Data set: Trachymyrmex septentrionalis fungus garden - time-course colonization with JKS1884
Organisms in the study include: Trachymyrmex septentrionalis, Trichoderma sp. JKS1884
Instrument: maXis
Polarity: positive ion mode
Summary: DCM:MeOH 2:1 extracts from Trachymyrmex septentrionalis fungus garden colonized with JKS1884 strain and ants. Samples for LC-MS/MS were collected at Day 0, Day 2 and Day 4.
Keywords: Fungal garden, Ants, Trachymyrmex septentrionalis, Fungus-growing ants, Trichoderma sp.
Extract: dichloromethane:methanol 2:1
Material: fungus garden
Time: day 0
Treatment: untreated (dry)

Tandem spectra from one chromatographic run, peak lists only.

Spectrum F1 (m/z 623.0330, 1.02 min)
623.0312|0.92
559.0174|0.05
558.0155|0.34
541.0074|0.13
540.0049|1.00
478.9869|0.05
477.9884|0.39
475.9931|0.28
457.9810|0.07
455.9859|0.22
415.9719|0.14
413.9757|0.17
393.9689|0.27
373.9624|0.05
353.9538|0.04
351.9574|0.09
331.9546|0.12
291.9385|0.05
290.9268|0.05
289.9431|0.07
287.9486|0.05
269.9365|0.04

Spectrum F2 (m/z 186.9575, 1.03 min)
183.9235|0.05
167.0263|0.07
162.0567|1.00
157.9594|0.06
157.0126|0.05
144.0471|0.17
140.1429|0.05
139.0579|0.05
138.0602|0.06
136.9546|0.06
136.9386|0.06
133.0997|0.05
131.0650|0.06
128.9455|0.06
118.9705|0.10
118.9478|0.06
116.9752|0.06
116.0538|0.07
114.0929|0.07
110.1096|0.07
107.0525|0.07
98.0601|0.05

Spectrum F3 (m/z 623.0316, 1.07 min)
623.0319|1.00
559.0198|0.04
558.0157|0.33
541.0073|0.10
540.0052|0.96
478.9860|0.05
477.9886|0.36
475.9929|0.21
457.9825|0.05
455.9865|0.19
415.9722|0.13
413.9763|0.14
393.9695|0.20
373.9615|0.04
353.9553|0.05
351.9596|0.07
331.9533|0.10
329.9582|0.04
290.9277|0.04
289.9431|0.07
269.9382|0.04

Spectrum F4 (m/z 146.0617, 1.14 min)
146.0615|1.00
132.0716|0.04
129.0481|0.04
128.0489|0.04
120.0432|0.04
119.0505|0.04
118.0700|0.14
117.0570|0.10
106.0197|0.06
105.0677|0.05
104.0539|0.16

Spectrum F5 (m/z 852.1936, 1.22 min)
809.0031|0.08
808.0057|0.21
623.0363|0.18
622.0270|0.79
579.1490|0.05
471.2076|0.05
390.1145|0.06
384.0688|0.08
283.1176|0.05
267.0833|0.06
235.0950|0.05
233.1590|0.08
233.0617|0.07
233.0392|0.07
232.1774|0.15
231.1713|1.00
230.1536|0.14
229.1525|0.59
228.1332|0.05
132.1294|0.05
132.1022|0.23
116.0740|0.55

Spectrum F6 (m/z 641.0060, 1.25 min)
638.1838|0.10
622.0095|0.14
603.0244|0.22
602.0261|1.00
582.0050|0.19
438.1324|0.11
421.1047|0.11
403.0713|0.12
382.1229|0.11
373.9103|0.10
358.1772|0.10
357.1583|0.11
353.1809|0.14
340.1362|0.12
338.1307|0.12
332.1007|0.12
325.1663|0.18
314.1238|0.11
311.1419|0.13
299.1042|0.18
249.0018|0.12
186.0544|0.10

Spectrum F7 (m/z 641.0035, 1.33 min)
640.9997|0.13
637.1768|0.11
622.0226|0.12
603.0410|0.22
602.0204|1.00
587.0937|0.11
582.0117|0.12
541.0068|0.11
455.9830|0.12
441.1300|0.12
397.1964|0.11
395.0838|0.11
387.1650|0.13
353.1216|0.13
349.2461|0.12
331.0007|0.12
327.1162|0.11
323.1427|0.11
311.0029|0.13
299.1070|0.11
291.1347|0.18
189.1074|0.15

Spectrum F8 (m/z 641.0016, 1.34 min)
640.9996|0.17
603.0167|0.26
602.0178|1.00
480.1045|0.15
475.1653|0.12
419.1900|0.13
383.1076|0.14
380.1776|0.15
374.9716|0.12
364.2250|0.14
359.0752|0.15
355.0657|0.16
354.2019|0.13
353.0874|0.12
337.1279|0.23
283.1130|0.16
277.1512|0.16
273.1371|0.13
270.1512|0.13
259.0226|0.14
228.1837|0.12
213.1241|0.33

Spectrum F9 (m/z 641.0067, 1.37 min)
622.0382|0.20
604.0541|0.17
603.0338|0.20
602.0251|1.00
562.0061|0.11
540.0004|0.13
517.9973|0.12
510.9804|0.13
437.1332|0.11
407.2363|0.12
368.1141|0.12
367.2058|0.11
357.1547|0.13
357.1041|0.14
351.0631|0.20
342.0951|0.12
339.1351|0.19
337.1181|0.12
317.0738|0.14
267.1141|0.11
228.1278|0.11
147.0881|0.11

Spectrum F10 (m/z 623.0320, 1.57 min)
623.0318|0.86
559.0189|0.04
558.0165|0.33
541.0087|0.10
540.0055|1.00
478.9879|0.04
477.9890|0.39
475.9929|0.24
457.9822|0.07
455.9870|0.22
415.9721|0.15
413.9767|0.15
393.9704|0.24
373.9644|0.05
353.9562|0.04
351.9598|0.08
333.9497|0.05
331.9532|0.13
291.9371|0.05
290.9281|0.05
289.9431|0.08
287.9483|0.05

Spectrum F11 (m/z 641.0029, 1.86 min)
641.0111|0.22
603.0179|0.25
602.0236|1.00
582.0039|0.09
533.0505|0.07
524.0168|0.08
517.9980|0.08
477.9809|0.10
409.2039|0.08
401.2563|0.07
383.1764|0.09
381.0057|0.08
380.7447|0.07
355.1743|0.08
271.0877|0.09
257.1406|0.11
218.0407|0.10
204.0094|0.07
120.0827|0.08
113.0632|0.08
112.0942|0.10

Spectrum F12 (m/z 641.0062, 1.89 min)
641.0066|0.18
603.0238|0.24
602.0237|1.00
582.0122|0.09
558.0189|0.08
541.9997|0.06
522.1215|0.06
485.1776|0.07
413.0122|0.08
404.1561|0.07
388.0654|0.07
355.1342|0.07
338.9937|0.06
332.0251|0.08
313.1082|0.07
312.1199|0.08
300.0507|0.07
277.0770|0.07
273.1072|0.08
245.1050|0.06
213.1241|0.08
204.0471|0.07

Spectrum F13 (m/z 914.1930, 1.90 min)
899.1917|0.04
756.6592|0.05
660.5969|0.04
644.9956|0.05
644.0115|0.23
622.0176|0.07
580.0197|0.04
568.1328|0.04
440.1590|0.04
325.0882|0.04
317.0882|0.05
296.1636|0.04
295.1713|0.19
295.1101|0.08
295.0814|0.05
294.1762|0.23
293.1725|1.00
293.1308|0.13
291.1256|0.12
285.0668|0.04
278.1400|0.04
136.0794|0.24

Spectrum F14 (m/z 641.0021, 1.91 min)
603.0325|0.24
602.0270|1.00
582.0239|0.13
477.8838|0.12
460.9878|0.12
455.9986|0.18
451.8419|0.11
437.1937|0.15
405.0344|0.13
393.1306|0.13
353.1502|0.11
351.1837|0.13
343.1333|0.11
327.1500|0.11
324.3167|0.13
305.1258|0.11
301.1296|0.18
247.0442|0.12
213.1270|0.12
203.0266|0.15
167.1058|0.12
167.0232|0.13

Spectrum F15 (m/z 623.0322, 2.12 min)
623.0314|0.97
559.0179|0.04
558.0162|0.33
541.0085|0.11
540.0057|1.00
478.9905|0.04
477.9888|0.40
475.9922|0.24
457.9841|0.07
455.9868|0.22
415.9731|0.14
413.9772|0.15
395.9658|0.04
393.9697|0.25
373.9637|0.04
353.9543|0.05
351.9606|0.10
333.9488|0.04
331.9536|0.13
290.9280|0.04
289.9437|0.07
269.9374|0.04

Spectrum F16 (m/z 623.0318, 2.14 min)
623.0311|0.90
558.0164|0.35
541.0096|0.11
540.0056|1.00
478.9898|0.05
477.9898|0.39
475.9936|0.23
457.9841|0.08
455.9872|0.20
415.9719|0.14
413.9760|0.16
393.9711|0.22
391.9754|0.04
373.9641|0.04
353.9545|0.05
351.9603|0.09
333.9508|0.04
331.9541|0.13
329.9584|0.05
291.9397|0.04
290.9290|0.04
289.9440|0.07

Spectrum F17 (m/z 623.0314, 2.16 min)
623.0322|0.93
559.0197|0.04
558.0159|0.33
541.0079|0.12
540.0050|1.00
478.9852|0.05
477.9883|0.37
475.9926|0.23
457.9818|0.07
455.9865|0.21
415.9730|0.13
413.9770|0.16
393.9689|0.23
373.9651|0.05
353.9564|0.05
351.9595|0.08
331.9530|0.12
329.9576|0.04
291.9399|0.04
289.9426|0.07
287.9472|0.05
269.9362|0.04

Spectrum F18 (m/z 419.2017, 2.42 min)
417.2094|0.09
354.1275|0.07
277.1529|0.10
276.1431|1.00
267.0502|0.07
258.1344|0.39
241.1573|0.11
231.1350|0.10
190.0511|0.09
187.1094|0.08
180.1065|0.11
175.1114|0.08
175.0407|0.08
158.1134|0.08
151.1146|0.08
149.0251|0.13
144.1025|0.16
134.0570|0.14
133.0509|0.52
130.0567|0.07
128.0708|0.12
111.1012|0.11

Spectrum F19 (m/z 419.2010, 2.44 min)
301.0833|0.08
277.1481|0.17
276.1437|0.83
274.1150|0.07
261.1091|0.07
258.1325|0.60
253.1066|0.10
249.1069|0.11
225.1624|0.07
203.1054|0.06
201.1220|0.10
185.0950|0.09
158.1277|0.07
157.1320|0.08
155.0950|0.06
144.1027|0.25
134.0549|0.06
133.0519|1.00
128.0795|0.08
122.0161|0.09
100.0822|0.08
98.1000|0.16

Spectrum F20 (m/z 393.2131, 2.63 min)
377.1801|0.11
295.1186|0.10
281.0946|0.10
280.1399|0.15
279.1335|0.19
249.1611|0.09
243.0889|0.11
231.1135|0.16
208.0640|0.09
205.0916|0.12
202.0856|0.10
201.1249|0.12
200.1407|0.12
183.1139|1.00
182.1296|0.40
159.1216|0.14
147.0471|0.09
143.1188|0.11
138.0959|0.20
136.0782|0.42
120.0795|0.25
116.0730|0.23

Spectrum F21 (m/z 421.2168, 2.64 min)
421.2141|0.06
277.1462|0.10
276.1428|0.78
262.1280|0.25
258.1354|0.21
244.1108|0.04
243.1724|0.09
240.1211|0.05
230.1375|0.07
220.0941|0.07
209.1253|0.04
187.1075|0.06
181.1028|0.06
149.0796|0.04
144.1048|0.26
141.1097|0.05
134.0593|0.08
133.0514|1.00
132.0513|0.04
120.0818|0.07
115.0415|0.07
98.0989|0.19

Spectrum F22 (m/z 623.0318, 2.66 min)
623.0319|0.93
559.0200|0.05
558.0156|0.34
541.0089|0.13
540.0056|1.00
477.9883|0.38
475.9928|0.25
457.9818|0.06
455.9859|0.20
415.9719|0.16
413.9758|0.14
395.9659|0.05
393.9698|0.23
373.9633|0.04
353.9550|0.04
351.9591|0.09
333.9493|0.04
331.9522|0.12
329.9569|0.04
289.9432|0.07
287.9467|0.05
269.9372|0.05

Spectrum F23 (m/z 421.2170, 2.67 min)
419.1659|0.03
405.1857|0.03
383.1520|0.03
277.1469|0.13
276.1422|0.81
263.1340|0.03
262.1263|0.43
258.1302|0.19
243.1682|0.04
230.1388|0.04
224.0536|0.04
207.1089|0.03
198.0919|0.04
161.0461|0.06
145.1040|0.03
144.1031|0.40
141.1022|0.03
134.0536|0.04
133.0512|1.00
115.0405|0.05
98.0992|0.07

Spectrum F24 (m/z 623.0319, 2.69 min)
623.0319|0.89
558.0156|0.32
541.0074|0.13
540.0052|1.00
478.9858|0.04
477.9885|0.38
475.9932|0.22
457.9838|0.07
455.9872|0.20
415.9708|0.13
413.9756|0.15
395.9656|0.05
393.9697|0.22
373.9653|0.04
353.9558|0.04
351.9590|0.09
333.9488|0.04
331.9536|0.12
291.9384|0.05
290.9276|0.04
289.9432|0.08
287.9473|0.05

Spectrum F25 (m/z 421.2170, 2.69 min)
419.1662|0.09
277.1482|0.10
276.1433|0.59
263.1324|0.12
262.1272|1.00
258.1326|0.15
257.1845|0.07
244.1168|0.14
243.1694|0.08
240.1210|0.06
216.1208|0.06
187.1072|0.03
161.0432|0.03
145.1042|0.08
144.1021|0.45
134.0535|0.05
133.0519|0.86
120.0819|0.03
98.0998|0.16

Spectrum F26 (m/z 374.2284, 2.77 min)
224.1363|0.20
219.1046|0.12
217.0944|0.08
216.1463|0.11
215.1394|0.94
214.1530|0.22
198.1317|0.09
197.1294|1.00
196.1441|0.81
186.0871|0.08
170.1197|0.23
169.1277|0.10
158.1187|0.68
147.1194|0.10
144.0623|0.08
132.1046|0.20
131.0844|0.09
130.0700|0.15
129.0674|0.59
102.0576|0.11
101.0757|0.11
95.0927|0.08

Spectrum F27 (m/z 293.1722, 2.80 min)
293.1706|1.00
291.1534|0.02
276.1627|0.04
275.1605|0.14
233.1244|0.02
231.1413|0.02
211.1069|0.02
203.1044|0.02
202.1086|0.02
201.1309|0.02
189.1271|0.02
187.0694|0.02
183.1164|0.02
167.0869|0.02
162.0902|0.02
161.1341|0.03
161.0973|0.02
157.1038|0.02
145.0549|0.02
123.0840|0.02
120.0849|0.02
102.0951|0.05

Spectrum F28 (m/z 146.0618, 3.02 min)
146.0588|0.04
119.0707|0.18
118.0671|1.00
117.0601|0.57
115.0529|0.03
103.0617|0.05
101.0408|0.03

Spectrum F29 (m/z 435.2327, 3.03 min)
277.1456|0.09
276.1444|0.72
259.1386|0.05
258.1337|0.17
257.1850|0.04
155.1198|0.03
144.1045|0.13
134.0546|0.05
133.0517|1.00
98.0995|0.08

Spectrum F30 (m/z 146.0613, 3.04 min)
129.0721|0.04
119.0706|0.21
118.0683|1.00
117.0584|0.76
116.0480|0.04
105.0718|0.04

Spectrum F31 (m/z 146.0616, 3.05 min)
129.0738|0.05
119.0724|0.12
118.0671|0.82
117.0597|1.00

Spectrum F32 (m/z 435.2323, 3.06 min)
435.2318|0.07
278.1447|0.05
277.1458|0.23
276.1424|1.00
258.1358|0.25
245.1500|0.16
240.1210|0.08
234.1123|0.13
227.1448|0.05
195.0296|0.06
192.0725|0.05
189.0890|0.05
178.0513|0.06
151.0390|0.05
146.0535|0.06
144.1045|0.16
135.0550|0.05
134.0523|0.10
133.0520|1.00
132.0663|0.20
120.0839|0.07
98.0985|0.07

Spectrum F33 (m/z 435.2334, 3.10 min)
277.1480|0.13
276.1436|0.89
258.1335|0.19
230.1394|0.04
204.1039|0.03
161.0467|0.03
144.1031|0.15
134.0541|0.05
133.0513|1.00
115.0417|0.03
98.1001|0.09

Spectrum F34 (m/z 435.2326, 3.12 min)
292.2011|0.03
277.1452|0.08
276.1436|0.85
258.1335|0.19
257.1858|0.05
230.1386|0.03
204.1022|0.06
201.1222|0.04
155.1186|0.04
147.0446|0.05
144.1041|0.11
134.0531|0.05
133.0509|1.00
115.0416|0.04
103.0421|0.03
98.1000|0.04

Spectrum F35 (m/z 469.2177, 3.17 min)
277.1520|0.10
276.1437|0.77
259.1351|0.03
258.1339|0.19
242.1518|0.09
230.1371|0.04
229.1548|0.04
225.1194|0.03
224.1399|0.07
215.1431|0.05
214.1548|0.30
197.1271|0.24
196.1443|0.13
178.0832|0.03
169.1343|0.04
144.0989|0.07
141.0676|0.05
134.0532|0.05
133.0510|1.00
129.0704|0.03
116.0720|0.06
98.0988|0.07

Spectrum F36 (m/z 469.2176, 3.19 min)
467.2447|0.11
467.1984|0.04
291.1714|0.07
283.1183|0.04
278.1421|0.05
277.1506|0.10
276.1424|0.86
259.1342|0.06
258.1326|0.22
235.1070|0.04
224.1438|0.07
214.1551|0.15
197.1274|0.07
196.1425|0.04
189.1065|0.06
178.0843|0.07
161.0439|0.05
144.1022|0.12
134.0539|0.10
133.0509|1.00
120.0792|0.05
115.0400|0.06

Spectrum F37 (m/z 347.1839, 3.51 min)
347.1834|0.71
311.1630|0.28
284.1769|0.14
283.1684|0.77
283.1308|0.13
265.1586|0.50
237.1267|0.12
225.1258|0.31
219.1047|0.11
209.1334|0.14
203.1073|1.00
199.1149|0.19
195.1132|0.14
185.0976|0.30
183.1195|0.15
173.1306|0.12
171.0819|0.14
159.1174|0.14
159.0862|0.22
157.1070|0.12
145.0995|0.18
145.0644|0.20

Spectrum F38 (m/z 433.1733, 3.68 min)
433.1721|1.00
387.1445|0.09
369.1350|0.09
341.0624|0.08
316.1688|0.08
267.1397|0.09
257.1246|0.10
245.1567|0.07
239.1453|0.08
219.0987|0.08
211.1489|0.10
209.1335|0.07
189.0946|0.10
187.0758|0.07
159.0799|0.13
158.0588|0.08
125.0963|0.09
123.1179|0.07
123.0510|0.08
103.0581|0.11
101.0666|0.07
97.0697|0.08

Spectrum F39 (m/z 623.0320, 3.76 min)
623.0316|0.91
558.0167|0.36
541.0087|0.11
540.0057|1.00
478.9870|0.05
477.9891|0.41
475.9931|0.23
457.9833|0.07
455.9869|0.21
415.9723|0.15
413.9765|0.18
395.9648|0.04
393.9699|0.24
373.9638|0.04
353.9524|0.05
351.9590|0.10
333.9486|0.04
331.9538|0.11
290.9272|0.05
289.9430|0.07
287.9470|0.04
269.9361|0.05

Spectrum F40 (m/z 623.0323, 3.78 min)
623.0320|0.96
559.0213|0.04
558.0170|0.35
541.0077|0.13
540.0055|1.00
478.9904|0.05
477.9889|0.38
475.9932|0.24
457.9840|0.06
455.9871|0.20
415.9724|0.13
413.9771|0.14
395.9667|0.04
393.9704|0.22
353.9559|0.04
351.9595|0.08
333.9496|0.04
331.9535|0.12
290.9254|0.04
289.9443|0.06
287.9465|0.04
269.9353|0.04

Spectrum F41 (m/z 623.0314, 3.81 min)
623.0326|1.00
559.0196|0.05
558.0162|0.29
541.0094|0.11
540.0065|0.95
478.9858|0.04
477.9883|0.38
475.9937|0.20
457.9808|0.07
455.9873|0.15
415.9721|0.12
413.9765|0.13
393.9704|0.20
353.9543|0.04
351.9607|0.08
333.9503|0.04
331.9538|0.10
329.9585|0.04
290.9286|0.04
289.9414|0.06

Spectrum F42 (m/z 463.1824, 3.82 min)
463.1850|1.00
448.1558|0.05
447.1802|0.07
377.1163|0.06
329.1529|0.06
307.1581|0.05
298.1214|0.06
285.1872|0.06
272.1816|0.05
227.1375|0.08
209.1364|0.06
206.1179|0.07
201.0927|0.06
198.1225|0.05
177.0562|0.07
153.0960|0.05
149.0972|0.05
147.1213|0.06
145.0311|0.05
136.0849|0.07
120.0829|0.12
118.0871|0.05

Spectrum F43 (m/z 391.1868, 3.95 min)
389.2498|0.05
389.1934|0.10
389.1517|0.03
278.1044|0.05
235.1142|0.04
234.1126|1.00
233.1106|0.04
232.0989|0.11
192.0666|0.15
179.0520|0.06
178.0494|0.50
166.0506|0.06
164.0370|0.04

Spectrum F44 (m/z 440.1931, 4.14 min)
440.1895|0.07
437.2519|0.05
423.2237|0.04
422.1684|0.04
421.2283|0.04
323.0930|0.12
280.1512|0.05
249.1142|0.04
248.1646|0.06
248.1436|0.04
217.1177|0.04
216.1199|0.04
202.1050|0.06
201.0531|0.07
189.1593|0.04
185.0958|0.05
178.0572|0.13
177.0922|0.04
177.0549|1.00
175.1454|0.03
145.0305|0.27
120.0830|0.04

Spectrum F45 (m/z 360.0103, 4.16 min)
341.1765|0.09
316.1611|0.09
315.1586|0.18
299.1613|0.13
297.1454|0.20
285.1884|0.11
269.1543|0.25
266.1625|0.14
257.1898|0.48
251.1405|0.16
241.1534|0.16
233.0834|0.18
231.1420|0.18
223.1543|0.13
198.1843|1.00
197.1325|0.10
175.1106|0.10
171.1210|0.09
161.0977|0.12
159.0486|0.10
149.0950|0.09
131.0871|0.11

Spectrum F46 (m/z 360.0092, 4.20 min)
357.1931|0.05
316.1551|0.06
315.1587|0.11
303.1917|0.04
283.1733|0.10
281.1527|0.08
277.1424|0.04
271.1628|0.05
269.1526|0.07
265.1592|0.06
253.1634|0.05
201.0948|0.05
200.1915|0.07
199.1875|0.36
198.1851|1.00
195.1013|0.05
180.1783|0.05
175.1498|0.07
173.0941|0.06
171.1199|0.05
167.1079|0.05
130.1241|0.08

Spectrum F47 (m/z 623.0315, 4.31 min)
623.0319|0.93
558.0170|0.33
541.0082|0.13
540.0052|1.00
478.9892|0.06
477.9885|0.40
475.9930|0.26
457.9833|0.08
455.9867|0.18
415.9719|0.15
413.9765|0.16
393.9700|0.26
373.9654|0.05
353.9535|0.05
351.9610|0.10
333.9482|0.05
331.9536|0.14
291.9384|0.05
290.9277|0.05
289.9438|0.08
287.9471|0.05
269.9364|0.05

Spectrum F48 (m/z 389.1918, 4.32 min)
389.1903|1.00
315.1623|0.12
314.1760|0.08
298.1469|0.36
297.1463|0.82
275.1065|0.09
273.1891|0.09
269.1056|0.18
268.0930|0.12
251.1429|0.11
245.1562|0.08
223.1512|0.12
219.1384|0.09
175.1138|0.08
173.1338|0.09
161.0934|0.09
159.1229|0.09
157.1032|0.11
149.0257|0.16
143.0518|0.16
131.0841|0.08
119.0844|0.09

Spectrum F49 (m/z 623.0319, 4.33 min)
623.0312|0.92
559.0205|0.04
558.0162|0.34
541.0092|0.13
540.0060|1.00
478.9863|0.04
477.9882|0.38
475.9934|0.23
457.9825|0.07
455.9868|0.20
415.9726|0.14
413.9761|0.15
395.9650|0.04
393.9699|0.21
373.9648|0.05
353.9547|0.04
351.9597|0.08
331.9534|0.11
291.9385|0.04
289.9434|0.07
287.9479|0.04
269.9362|0.05

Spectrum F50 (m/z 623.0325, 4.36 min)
623.0322|1.00
559.0210|0.04
558.0162|0.32
541.0074|0.12
540.0051|0.95
478.9885|0.05
477.9882|0.36
475.9939|0.19
457.9815|0.06
455.9882|0.18
415.9721|0.13
413.9760|0.13
393.9704|0.19
373.9639|0.04
353.9553|0.04
351.9595|0.07
331.9530|0.10
289.9435|0.06
287.9463|0.04

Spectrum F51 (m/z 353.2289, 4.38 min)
353.2298|1.00
351.2093|0.11
333.1682|0.08
269.1801|0.06
247.9298|0.06
247.0869|0.14
235.1528|0.07
229.1533|0.07
229.0727|0.07
195.1159|0.06
185.1015|0.06
177.1638|0.08
175.1492|0.10
173.1320|0.09
172.0819|0.07
171.1162|0.07
157.0974|0.07
143.0852|0.08
135.1191|0.12
121.1005|0.06
109.1036|0.10
105.0732|0.06

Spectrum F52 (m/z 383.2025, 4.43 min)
341.1712|0.06
327.1676|0.06
295.1116|0.18
287.2001|0.17
271.1653|0.07
269.1955|0.08
251.0965|0.08
243.0477|0.07
239.0907|0.22
235.0929|0.10
211.0976|0.17
210.0867|1.00
195.1219|0.07
179.0676|0.12
173.0985|0.08
167.0880|0.06
153.0517|0.15
147.1162|0.14
147.0454|0.12
119.0879|0.06
109.0661|0.08
107.0902|0.06

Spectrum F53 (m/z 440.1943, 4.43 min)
440.1882|0.06
423.2388|0.03
422.1609|0.07
352.0889|0.04
351.0866|0.11
325.1024|0.06
308.0638|0.13
253.0924|0.04
197.1294|0.04
191.1065|0.05
185.1248|0.03
179.0673|0.04
178.0556|0.09
177.0562|1.00
159.1207|0.04
149.0603|0.03
146.0356|0.06
145.1006|0.03
145.0289|0.36
123.1188|0.04

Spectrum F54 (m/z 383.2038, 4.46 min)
381.2609|0.10
365.1865|0.10
321.1973|0.07
296.1286|0.07
295.1158|1.00
261.1095|0.08
259.1268|0.07
254.1628|0.08
235.0699|0.07
213.1354|0.07
211.0874|0.15
210.0867|0.41
209.0822|0.13
203.1188|0.09
202.1080|0.07
195.1055|0.12
193.0857|0.13
161.0944|0.08
161.0611|0.13
145.1019|0.08
131.0879|0.07
107.0896|0.08

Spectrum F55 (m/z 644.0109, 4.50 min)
602.0063|0.08
439.1810|0.08
391.2109|0.08
387.2026|0.06
375.2070|0.18
369.1584|0.07
351.0796|0.09
325.1055|0.14
323.0931|0.11
308.0620|0.06
243.1320|0.07
233.0771|0.08
219.0983|0.10
207.1033|0.06
199.1506|0.07
178.0584|0.10
177.0554|1.00
173.1319|0.06
159.0850|0.06
149.0581|0.07
147.0448|0.29
145.0274|0.41

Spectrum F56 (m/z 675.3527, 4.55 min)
345.1695|0.08
332.1946|0.15
331.1892|1.00
314.1842|0.05
313.1788|0.38
285.1481|0.03
217.0853|0.03
203.1084|0.05

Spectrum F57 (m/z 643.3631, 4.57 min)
641.3666|0.03
375.2037|0.04
374.1971|0.05
351.0843|0.04
332.1955|0.13
331.1890|0.55
325.1048|0.05
314.1801|0.18
313.1791|1.00
285.1824|0.06
267.1737|0.06
219.1037|0.04
203.1062|0.17
197.0906|0.04
186.1013|0.05
185.0958|0.23
178.0607|0.05
177.0552|0.08
163.0798|0.04
159.0821|0.06
157.1041|0.03
147.0422|0.04

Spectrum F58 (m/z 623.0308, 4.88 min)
623.0339|1.00
559.0225|0.04
558.0173|0.30
541.0092|0.10
540.0071|0.92
478.9946|0.05
477.9904|0.34
475.9947|0.21
457.9836|0.06
455.9876|0.19
415.9742|0.13
413.9774|0.14
393.9706|0.19
353.9548|0.04
351.9590|0.07
331.9531|0.09
289.9437|0.06
287.9473|0.04

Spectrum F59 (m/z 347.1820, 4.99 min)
347.1813|1.00
316.1125|0.04
257.1501|0.04
229.1378|0.06
213.1278|0.04
207.1012|0.04
197.1383|0.04
195.0605|0.06
175.1518|0.04
163.1155|0.04
160.1203|0.05
156.0928|0.04
155.0866|0.08
145.0989|0.07
139.1136|0.04
135.1177|0.05
121.0666|0.04
109.1030|0.09
105.0686|0.04
97.0838|0.04
96.0901|0.04
95.0543|0.04

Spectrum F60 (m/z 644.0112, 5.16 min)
644.0168|0.12
389.1905|0.10
351.2065|0.12
336.2233|0.16
335.2195|0.98
334.2046|0.33
333.2049|1.00
333.1683|0.13
315.1927|0.11
291.1628|0.10
256.0912|0.09
249.1179|0.10
245.1035|0.10
235.1721|0.09
231.0984|0.15
207.0951|0.41
203.1431|0.11
185.1005|0.12
183.1402|0.10
175.0760|0.10
147.0832|0.12
137.0569|0.11

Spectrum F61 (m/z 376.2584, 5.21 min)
376.2580|1.00
358.2480|0.04
343.2194|0.02
303.1910|0.05
302.1860|0.43
294.1891|0.04
293.1865|0.18
292.2010|0.37
276.1798|0.02
275.1753|0.11
274.1887|0.02
219.1154|0.04
218.1291|0.12
210.1318|0.03
210.1112|0.03
209.1286|0.25
208.1439|0.06
126.0554|0.02
125.0737|0.02

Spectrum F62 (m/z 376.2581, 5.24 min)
376.2585|1.00
358.2529|0.06
303.1881|0.09
302.1865|0.68
294.1858|0.05
293.1856|0.27
292.2004|0.37
276.1971|0.04
275.1763|0.21
257.1767|0.04
247.0829|0.07
218.1292|0.21
214.0839|0.04
211.1268|0.05
209.1277|0.37
208.1445|0.14
201.1629|0.05
194.0587|0.04
131.0900|0.04
126.0581|0.10
125.9776|0.05
125.0777|0.08

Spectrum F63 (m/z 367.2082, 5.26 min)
333.2025|0.09
279.1208|0.04
242.1417|0.07
224.1291|0.05
221.1130|0.10
208.1031|0.11
207.0993|1.00
205.1201|0.05
